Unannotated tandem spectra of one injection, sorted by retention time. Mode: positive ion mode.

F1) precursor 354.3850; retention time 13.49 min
#Ion m/z,Relative intensity
73.051,4
74.064,6
88.080,9
102.098,18
116.110,5
121.108,3
130.128,4
186.194,91
187.197,6
214.224,3
250.976,14
252.963,7
267.012,5
285.899,3
354.385,100

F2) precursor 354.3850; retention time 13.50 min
#Ion m/z,Relative intensity
71.090,5
73.051,11
79.060,3
85.107,3
88.080,26
100.073,4
102.096,18
113.081,3
135.124,3
186.193,85
187.198,8
207.040,3
240.020,4
250.977,14
251.973,8
267.013,3
270.275,11
312.338,4
312.940,4
354.382,100

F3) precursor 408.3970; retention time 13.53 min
#Ion m/z,Relative intensity
72.047,5
86.065,4
114.060,4
212.208,18
212.244,23
213.249,4
230.256,9
240.241,100
241.243,11
254.256,16
380.401,43
381.404,11
408.396,10

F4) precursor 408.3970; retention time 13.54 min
#Ion m/z,Relative intensity
72.049,3
86.065,5
114.061,3
212.210,16
212.245,23
213.251,4
230.256,8
240.242,100
241.244,15
254.255,13
380.401,43
381.402,12
408.397,10

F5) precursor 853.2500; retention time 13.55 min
#Ion m/z,Relative intensity
268.995,1
283.059,1
343.020,1
430.093,1
853.251,100

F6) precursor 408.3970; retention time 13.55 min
#Ion m/z,Relative intensity
86.064,5
114.058,3
212.209,18
212.244,20
213.210,3
230.255,8
240.241,100
241.243,16
254.256,16
380.400,41
381.404,11
408.399,8

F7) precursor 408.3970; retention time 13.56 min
#Ion m/z,Relative intensity
72.050,4
86.066,6
95.090,4
114.060,5
212.207,18
212.246,18
230.259,8
240.240,100
241.245,17
254.259,13
255.259,3
380.401,49
381.403,12
408.395,10

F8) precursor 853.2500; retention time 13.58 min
#Ion m/z,Relative intensity
268.006,1
283.068,1
853.252,100

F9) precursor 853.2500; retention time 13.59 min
#Ion m/z,Relative intensity
223.068,1
282.060,1
283.064,1
356.087,1
357.074,1
803.209,1
853.248,100

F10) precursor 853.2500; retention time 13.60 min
#Ion m/z,Relative intensity
282.059,1
283.040,1
343.024,1
357.080,1
853.251,100

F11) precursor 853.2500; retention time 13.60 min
#Ion m/z,Relative intensity
268.006,1
285.065,1
853.251,100

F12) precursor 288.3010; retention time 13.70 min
#Ion m/z,Relative intensity
70.070,68
71.069,6
71.084,12
71.091,12
71.093,4
84.083,4
85.105,6
86.110,4
88.080,100
88.101,4
89.083,5
106.091,58
107.093,9
108.086,7
132.988,10
148.100,4
170.109,14
203.010,3
206.030,12
218.074,4
222.948,6
227.209,4
228.069,7
248.997,16
250.979,5
270.283,13
273.312,3
288.299,77

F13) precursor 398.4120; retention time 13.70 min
#Ion m/z,Relative intensity
81.075,4
95.089,7
212.245,26
213.194,10
213.250,4
230.256,100
231.260,12
380.404,3

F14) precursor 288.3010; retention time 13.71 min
#Ion m/z,Relative intensity
57.071,13
62.065,4
70.069,39
88.080,100
102.091,4
102.102,4
106.092,71
107.095,4
124.096,7
145.019,3
202.139,3
205.025,10
207.009,8
222.939,3
242.125,4
248.998,5
250.961,4
250.975,3
270.297,11
288.298,41

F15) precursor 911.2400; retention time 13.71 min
#Ion m/z,Relative intensity
147.073,1
207.037,1
221.092,1
222.093,1
267.011,1
281.062,1
282.062,1
283.057,1
341.029,1
343.024,2
344.024,1
357.079,1
911.239,100

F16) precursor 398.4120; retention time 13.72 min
#Ion m/z,Relative intensity
95.091,4
147.123,4
212.243,25
213.194,8
213.246,3
230.256,100
231.261,11

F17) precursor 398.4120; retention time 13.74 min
#Ion m/z,Relative intensity
91.061,5
95.091,9
105.075,3
109.108,3
119.089,3
121.106,5
147.123,4
161.139,3
212.208,3
212.245,30
213.193,14
213.251,6
230.257,100
231.259,16

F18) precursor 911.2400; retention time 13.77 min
#Ion m/z,Relative intensity
124.090,2
147.072,1
223.089,1
281.060,1
282.064,1
341.028,1
342.027,1
343.028,2
357.082,1
911.239,100

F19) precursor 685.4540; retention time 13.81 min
#Ion m/z,Relative intensity
121.017,1
220.181,1
268.004,1
559.221,1
680.168,1
685.454,100

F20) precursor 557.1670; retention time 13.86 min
#Ion m/z,Relative intensity
59.028,1
73.052,1
74.049,1
95.092,1
132.004,1
198.047,1
199.064,4
200.071,1
201.076,1
207.033,2
213.026,1
223.130,1
230.085,1
251.097,3
253.102,3
267.020,2
268.020,2
272.986,1
283.070,2
285.032,2
324.993,1
333.173,2
471.306,2
539.377,8
540.370,3
541.378,3
542.393,2
557.168,100

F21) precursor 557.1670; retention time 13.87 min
#Ion m/z,Relative intensity
132.000,1
137.139,1
152.084,1
168.015,1
171.010,2
198.049,1
200.064,1
202.064,2
213.075,1
219.108,3
223.085,1
229.958,3
256.272,1
266.120,1
267.128,2
268.111,2
269.143,1
284.060,3
286.062,1
326.020,1
335.196,4
472.084,4
473.307,1
539.391,8
540.377,6
541.371,7
553.358,2
557.167,100

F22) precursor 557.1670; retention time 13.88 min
#Ion m/z,Relative intensity
81.078,2
89.064,3
185.050,2
191.005,2
199.060,2
200.058,2
200.074,2
201.062,3
203.072,2
228.059,2
244.222,2
257.920,2
265.107,3
267.141,2
268.037,2
281.049,2
283.059,2
343.684,2
359.062,2
433.204,2
471.318,2
472.085,2
485.019,2
516.089,3
539.376,9
540.389,3
541.400,3
557.169,100

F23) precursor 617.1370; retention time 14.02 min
#Ion m/z,Relative intensity
617.137,100

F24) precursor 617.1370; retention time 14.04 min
#Ion m/z,Relative intensity
551.924,1
617.137,100

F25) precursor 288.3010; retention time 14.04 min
#Ion m/z,Relative intensity
70.069,15
86.110,5
88.080,100
88.122,3
102.091,4
103.955,5
106.092,56
107.088,7
133.110,13
205.022,8
206.103,3
227.211,4
248.994,5
250.962,3
270.292,10
288.298,54

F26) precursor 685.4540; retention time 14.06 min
#Ion m/z,Relative intensity
119.005,1
121.028,1
125.050,1
135.033,1
140.113,1
153.099,1
177.172,1
182.079,1
194.986,1
216.098,1
230.252,1
237.239,1
293.987,1
327.966,1
341.979,1
354.065,1
390.094,1
392.109,1
401.051,1
445.122,1
454.220,1
513.358,1
521.258,1
539.373,1
596.953,1
603.355,1
670.618,1
685.452,100

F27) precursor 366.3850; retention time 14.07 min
#Ion m/z,Relative intensity
88.080,11
200.209,5
284.303,100
285.305,12

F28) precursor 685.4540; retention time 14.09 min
#Ion m/z,Relative intensity
121.019,3
121.103,1
173.039,2
182.022,2
221.235,2
223.053,3
260.115,2
261.094,1
297.278,3
303.285,3
341.042,2
342.033,1
349.026,1
357.069,1
402.262,2
411.065,2
413.073,2
471.315,3
489.445,2
503.319,1
515.495,1
537.394,1
560.466,1
583.447,1
602.393,1
650.145,2
666.764,2
685.454,100

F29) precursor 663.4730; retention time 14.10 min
#Ion m/z,Relative intensity
327.088,31
328.087,4
383.153,52
384.154,10
439.216,94
440.219,15
495.281,100
496.285,24
497.289,5
551.347,11
552.352,4

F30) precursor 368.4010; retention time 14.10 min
#Ion m/z,Relative intensity
83.090,3
88.079,12
102.098,7
116.114,3
149.053,2
166.987,3
186.229,2
200.209,54
201.212,5
250.978,2
267.009,3
268.982,2
284.303,2
285.316,5
324.330,4
368.400,100

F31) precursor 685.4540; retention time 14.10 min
#Ion m/z,Relative intensity
79.055,3
83.087,3
107.089,3
121.104,4
123.014,3
124.093,2
137.012,6
161.141,2
193.057,2
213.093,2
238.075,2
248.205,2
281.064,3
285.131,2
342.044,2
345.190,2
374.304,3
391.385,2
399.180,4
463.955,8
472.321,2
485.270,3
537.356,2
569.492,6
643.611,2
670.705,3
672.259,5
685.456,100

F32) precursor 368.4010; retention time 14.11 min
#Ion m/z,Relative intensity
83.090,3
88.079,10
89.083,3
102.095,11
105.062,4
116.111,4
165.984,2
166.991,4
200.208,68
201.211,8
256.270,2
285.311,4
324.336,3
326.979,10
327.981,2
368.401,100

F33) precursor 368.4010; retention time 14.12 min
#Ion m/z,Relative intensity
71.050,2
73.052,4
88.077,15
102.097,7
103.096,3
116.113,3
130.126,2
158.165,2
165.983,2
166.992,4
186.230,4
200.208,53
201.214,9
256.276,2
267.006,3
326.983,9
327.975,3
368.402,100

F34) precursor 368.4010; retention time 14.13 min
#Ion m/z,Relative intensity
73.054,6
81.074,2
85.110,2
87.050,2
88.081,9
91.061,2
93.076,2
97.074,2
102.096,10
116.111,3
151.120,2
166.988,5
200.207,57
201.201,2
201.214,7
244.273,2
248.997,2
250.976,5
252.959,3
256.273,5
267.009,5
285.313,3
286.306,3
294.187,3
326.973,15
366.364,3
368.400,100

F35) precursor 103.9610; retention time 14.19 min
#Ion m/z,Relative intensity
65.042,100
77.033,50
77.042,19
78.039,88
79.054,24
79.061,20
80.055,17
91.046,40
92.054,31
93.060,22

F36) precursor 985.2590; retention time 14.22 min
#Ion m/z,Relative intensity
221.091,1
281.060,1
282.061,1
343.029,1
985.259,100

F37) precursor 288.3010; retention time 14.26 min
#Ion m/z,Relative intensity
70.071,31
71.074,6
71.087,5
86.065,5
88.080,100
88.110,8
102.096,15
103.100,8
106.092,88
108.083,3
149.037,3
149.085,13
150.108,3
206.997,3
244.267,10
248.997,17
250.973,6
270.287,12
288.298,59

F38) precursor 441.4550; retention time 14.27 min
#Ion m/z,Relative intensity
212.244,11
230.256,100
231.259,15

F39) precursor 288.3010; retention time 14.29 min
#Ion m/z,Relative intensity
70.069,30
88.079,100
89.079,8
106.091,56
116.972,3
132.992,3
178.970,4
203.007,5
204.006,5
207.004,4
223.940,3
226.260,4
249.001,4
249.996,3
250.980,7
252.954,7
270.297,8
288.300,35

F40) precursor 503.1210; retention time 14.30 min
#Ion m/z,Relative intensity
73.051,7
147.070,56
148.071,6
149.052,29
150.049,5
207.038,3
221.097,4
222.091,5
248.995,8
250.001,3
265.029,42
266.015,6
266.035,6
267.020,4
281.059,100
282.061,24
283.057,14
324.995,4
326.977,34
327.976,13
328.982,5
343.030,3

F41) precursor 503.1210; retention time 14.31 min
#Ion m/z,Relative intensity
73.052,10
147.072,75
148.068,7
149.052,37
150.066,3
151.048,4
207.045,6
248.994,15
249.998,3
265.027,39
266.027,4
266.992,3
267.020,9
281.060,100
282.065,21
283.057,15
299.071,5
324.141,3
326.974,28
327.976,15
328.957,6

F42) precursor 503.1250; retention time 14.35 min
#Ion m/z,Relative intensity
73.051,18
116.104,4
131.028,7
147.071,55
149.051,27
150.052,7
207.034,5
224.970,3
248.997,12
250.971,5
251.995,15
260.012,3
265.028,50
267.006,10
267.033,5
281.059,100
281.338,4
282.061,24
324.988,5
326.981,28
327.961,11
328.981,5
329.969,9
358.062,3
384.987,3
462.174,10
462.954,4
464.203,4

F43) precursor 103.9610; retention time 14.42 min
#Ion m/z,Relative intensity
65.042,31
77.043,18
79.058,24
80.051,11
92.053,20
93.063,100
94.070,11

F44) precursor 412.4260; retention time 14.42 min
#Ion m/z,Relative intensity
212.245,31
227.208,9
230.256,100
231.259,13

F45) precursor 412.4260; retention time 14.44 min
#Ion m/z,Relative intensity
95.089,3
212.244,26
213.247,4
227.209,9
230.255,100
231.259,14

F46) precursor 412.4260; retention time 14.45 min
#Ion m/z,Relative intensity
212.244,27
213.248,4
227.210,13
230.256,100
231.259,14

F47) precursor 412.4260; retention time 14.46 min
#Ion m/z,Relative intensity
212.244,24
227.209,10
230.256,100
231.259,13

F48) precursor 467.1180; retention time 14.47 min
#Ion m/z,Relative intensity
88.083,1
93.070,2
109.108,1
123.048,1
137.101,1
139.065,1
148.079,1
158.839,1
190.999,1
200.245,1
202.176,1
205.091,1
215.176,2
230.269,1
240.235,1
241.233,1
270.247,1
270.286,3
280.313,1
282.084,1
294.967,1
298.322,3
313.151,1
316.979,1
324.338,1
348.192,1
435.299,1
467.119,100

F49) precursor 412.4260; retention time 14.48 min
#Ion m/z,Relative intensity
212.244,25
227.208,7
230.256,100
231.258,10

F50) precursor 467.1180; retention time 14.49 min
#Ion m/z,Relative intensity
93.076,1
97.071,1
102.094,1
142.131,1
151.152,1
168.090,1
184.183,1
195.086,1
200.233,1
200.253,3
201.239,1
209.033,1
212.159,1
227.106,1
240.243,1
270.290,3
272.313,1
291.697,1
298.315,4
299.320,3
302.712,1
314.092,1
339.362,1
353.209,1
425.146,1
428.240,1
437.675,1
467.116,100

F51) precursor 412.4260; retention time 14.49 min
#Ion m/z,Relative intensity
116.057,3
212.245,28
227.208,12
230.256,100
231.256,11
